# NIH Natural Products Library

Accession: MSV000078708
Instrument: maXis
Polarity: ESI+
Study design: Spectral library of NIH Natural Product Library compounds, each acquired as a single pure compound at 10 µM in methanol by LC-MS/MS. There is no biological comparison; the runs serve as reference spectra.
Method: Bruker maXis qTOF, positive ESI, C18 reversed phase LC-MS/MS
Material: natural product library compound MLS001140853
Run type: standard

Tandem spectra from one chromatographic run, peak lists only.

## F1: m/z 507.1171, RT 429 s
mz,intensity
127.921,22
133.065,21
147.050,23
151.074,71
179.044,27
179.071,44
180.075,27
181.079,19
197.077,100
197.964,24
223.134,20
223.161,26
246.067,22
250.064,22
395.162,32
395.172,35
421.279,19
429.304,21
447.261,59
463.197,22
465.240,20
505.326,19

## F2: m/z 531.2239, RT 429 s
mz,intensity
98.023,29
104.999,100
119.082,76
123.012,33
129.051,33
159.012,31
181.058,44
219.112,34
333.137,36
367.137,25
386.226,31
445.264,26
445.298,31
450.158,27
464.171,28
482.404,30
486.342,38
488.328,27
497.812,40
528.394,28
529.286,26
529.411,27

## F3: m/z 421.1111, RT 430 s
mz,intensity
97.064,30
108.053,36
109.063,44
125.058,77
135.036,40
137.058,26
151.124,27
153.053,100
154.062,45
164.135,33
180.106,30
204.085,33
205.116,30
249.110,23
301.211,30
309.123,34
309.159,36
334.869,37
336.251,30
361.232,56
362.238,33
383.232,25

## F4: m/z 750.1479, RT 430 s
mz,intensity
254.008,4
269.098,4
329.258,5
333.072,5
351.075,6
454.005,4
507.193,5
631.417,5
653.294,6
655.303,8
664.811,4
693.357,8
694.352,13
695.349,14
695.486,4
696.339,5
703.456,4
709.382,100
710.379,31
711.380,43
712.377,22
713.386,4

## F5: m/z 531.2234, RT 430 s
mz,intensity
105.000,100
106.999,23
119.084,26
130.152,19
133.988,20
135.080,22
140.186,24
156.094,24
177.026,26
219.106,24
233.126,26
265.108,19
328.280,28
345.204,36
375.198,20
386.223,20
423.190,18
471.192,26
488.315,20
493.329,19
496.295,26
529.357,21

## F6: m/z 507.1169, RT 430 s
mz,intensity
107.083,40
108.095,43
110.101,34
133.068,34
135.004,31
179.067,59
180.076,34
181.085,33
197.080,100
207.094,31
239.105,36
251.145,34
282.304,33
336.145,34
336.269,42
392.223,45
393.211,37
395.166,35
448.281,48
449.257,33
504.836,43
505.321,73

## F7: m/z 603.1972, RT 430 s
mz,intensity
133.084,96
135.140,64
158.969,85
165.922,96
173.079,66
174.088,58
193.097,92
226.953,100
279.213,68
294.854,66
381.975,75
385.988,58
413.222,68
416.230,57
422.216,98
424.727,64
461.483,68
505.333,68
538.342,58
543.387,81
600.351,68
600.454,57

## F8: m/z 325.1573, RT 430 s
mz,intensity
171.011,71
186.223,71
192.868,38
202.893,100
284.110,33

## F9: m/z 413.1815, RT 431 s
mz,intensity
97.064,50
107.048,100
108.893,47
120.124,45
123.859,50
144.959,34
167.207,56
171.066,51
201.046,50
229.259,51
232.197,40
251.294,44
254.011,45
289.947,36
306.938,35
316.251,57
327.081,46
338.123,43
367.402,36
371.169,44
372.159,48
373.269,35

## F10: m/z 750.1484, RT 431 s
mz,intensity
281.009,4
319.135,4
330.249,4
331.006,4
331.142,5
387.201,5
421.244,4
523.195,3
637.485,3
639.292,4
654.326,6
680.458,4
693.354,18
694.352,11
695.352,9
696.339,5
709.228,3
709.381,100
709.549,4
710.384,41
711.380,55
712.380,27

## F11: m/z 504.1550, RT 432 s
mz,intensity
98.015,48
121.066,52
161.065,41
181.121,100
184.893,44
192.777,39
197.081,70
207.099,40
208.155,39
309.121,41
321.215,40
332.181,73
362.231,44
371.165,40
388.240,42
390.188,48
392.203,48
445.333,49
462.322,44
481.217,93
501.378,91
502.385,63

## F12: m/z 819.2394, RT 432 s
mz,intensity
134.122,7
136.942,6
153.053,24
158.969,8
163.997,7
171.066,13
189.237,9
191.012,8
227.121,7
278.160,8
309.135,10
310.124,8
337.168,11
361.231,10
375.426,8
386.325,9
387.978,7
419.355,6
421.256,100
422.262,20
423.271,10
564.727,6

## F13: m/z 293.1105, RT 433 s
mz,intensity
95.048,4
103.054,28
104.056,3
107.049,19
111.042,8
119.047,2
121.029,5
121.064,37
122.073,5
123.044,100
124.048,9
131.049,4
135.043,8
137.022,10
137.060,5
139.039,79
140.041,6
149.059,28
150.061,2
163.077,4

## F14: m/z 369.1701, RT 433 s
mz,intensity
123.043,65
134.025,82
172.114,56
184.889,17
219.091,35
233.107,44
276.211,39
296.178,56
296.298,61
303.193,64
322.142,47
324.329,100
331.167,21

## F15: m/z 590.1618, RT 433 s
mz,intensity
167.029,39
179.137,44
184.889,38
189.125,62
190.154,41
204.139,48
205.084,42
207.110,57
216.134,38
217.145,39
223.092,38
234.150,100
262.139,50
275.153,53
278.134,62
335.209,65
347.151,41
380.350,40
418.220,62
476.230,39
498.914,38
530.342,76

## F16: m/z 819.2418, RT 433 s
mz,intensity
132.073,43
133.089,47
153.061,52
254.867,42
273.107,44
299.224,45
309.116,37
340.968,47
345.969,35
350.881,37
361.246,44
374.989,44
421.253,100
471.256,40
504.329,44
542.663,35
559.769,40
580.196,40
662.339,35
693.246,43
711.533,35
777.307,48

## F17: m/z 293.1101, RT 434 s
mz,intensity
95.051,5
102.090,6
103.053,28
104.058,9
107.050,13
111.042,11
119.072,6
121.029,10
121.064,40
122.065,9
123.043,100
124.051,10
131.047,9
133.067,7
135.042,6
136.834,6
137.021,20
137.057,6
139.036,63
149.060,27
150.064,6
163.074,8

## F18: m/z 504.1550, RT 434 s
mz,intensity
99.948,39
122.082,43
153.930,42
172.085,43
184.895,43
190.115,41
190.133,36
193.210,43
236.125,69
237.128,42
252.880,45
254.144,37
332.179,50
335.211,50
370.156,46
371.156,75
390.181,59
444.306,43
463.195,38
467.801,39
500.208,39
501.377,100

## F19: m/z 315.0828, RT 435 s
mz,intensity
96.086,27
99.043,100
100.044,26
107.052,22
120.104,15
127.040,45
172.973,20
183.099,6
196.946,16
259.887,5

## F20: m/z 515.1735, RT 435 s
mz,intensity
145.015,83
152.072,66
158.954,75
161.053,63
167.070,100
169.082,83
182.090,86
184.892,86
192.823,59
193.014,61
195.057,54
213.069,88
242.158,56
270.108,59
328.099,71
429.274,58
441.538,98
446.276,56
467.698,75
512.258,64
512.303,68
513.272,75

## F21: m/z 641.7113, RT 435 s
mz,intensity
129.995,37
146.161,35
244.842,35
251.119,32
253.157,51
255.156,33
283.263,100
284.256,40
325.258,34
325.286,63
326.267,44
333.246,51
335.209,45
336.206,32
397.105,32
410.817,32
430.392,32
559.133,32
592.383,59
609.027,36
637.577,35
639.393,67

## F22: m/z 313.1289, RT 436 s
mz,intensity
98.973,13
99.043,100
100.044,17
127.038,70
129.044,14
135.114,20
171.980,14
183.099,18
201.099,12
297.120,11
299.144,10

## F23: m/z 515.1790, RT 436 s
mz,intensity
121.057,82
138.898,56
142.935,75
165.056,79
167.062,72
167.080,79
169.087,61
172.121,84
193.039,70
213.073,72
225.082,79
226.940,61
234.885,58
247.903,68
259.848,53
281.191,67
283.130,56
347.299,56
404.204,89
438.382,56
513.313,100
513.390,56

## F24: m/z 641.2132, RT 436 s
mz,intensity
104.996,72
109.073,87
133.082,79
145.954,72
162.902,77
189.093,77
191.075,83
200.870,100
235.047,75
255.230,91
260.863,77
266.876,83
282.812,77
283.267,87
289.160,81
371.141,75
444.315,77
500.088,75
606.397,79
606.907,91
638.256,89
639.396,100

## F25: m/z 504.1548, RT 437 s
mz,intensity
105.098,31
107.046,29
161.056,28
163.088,32
163.110,38
171.032,35
190.126,69
217.107,29
236.124,100
237.130,28
243.185,31
247.089,28
252.125,42
300.944,28
303.155,28
305.173,46
332.184,58
444.307,83
447.376,28
448.269,45
463.172,28
501.325,35

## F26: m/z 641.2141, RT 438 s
mz,intensity
118.093,38
129.989,41
185.894,42
197.111,44
249.149,40
270.253,44
282.883,38
283.121,40
283.262,68
285.171,41
295.158,41
297.948,44
310.980,40
311.284,44
328.132,39
329.244,41
425.699,43
463.297,43
471.192,44
606.386,100
606.894,58
607.881,54

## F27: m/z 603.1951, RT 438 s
mz,intensity
122.899,70
124.047,70
171.032,81
176.106,81
188.110,84
225.110,70
244.836,75
251.019,79
274.118,100
335.222,82
346.155,82
388.244,65
439.809,74
465.347,68
491.268,93
499.359,82
521.391,81
522.404,91
526.296,65
543.374,65
569.318,77
600.551,89

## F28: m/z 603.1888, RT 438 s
mz,intensity
158.957,44
172.030,46
193.091,47
206.112,46
239.093,46
284.865,54
306.132,44
306.212,44
307.055,62
313.189,44
325.207,70
335.208,49
336.273,52
409.285,53
418.250,53
437.333,45
463.182,47
465.347,67
491.257,91
501.358,56
543.379,100
601.346,59

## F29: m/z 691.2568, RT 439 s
mz,intensity
123.116,83
156.943,78
184.892,100
240.017,71
260.131,73
286.035,78
293.304,68
300.841,73
337.193,70
348.986,93
377.847,66
381.201,70
383.201,95
404.937,73
414.258,83
473.129,98
498.310,70
569.418,97
630.419,68
670.581,80
688.440,70
689.435,80

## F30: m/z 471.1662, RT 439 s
mz,intensity
110.969,5
116.052,49
131.076,52
157.098,49
162.921,35
172.115,100
174.109,30
182.889,33
184.884,43
196.235,61
200.859,42
242.183,45
253.000,47
284.824,40
313.136,25
343.199,52
359.071,49
427.084,62
434.433,25
469.271,41
469.327,42
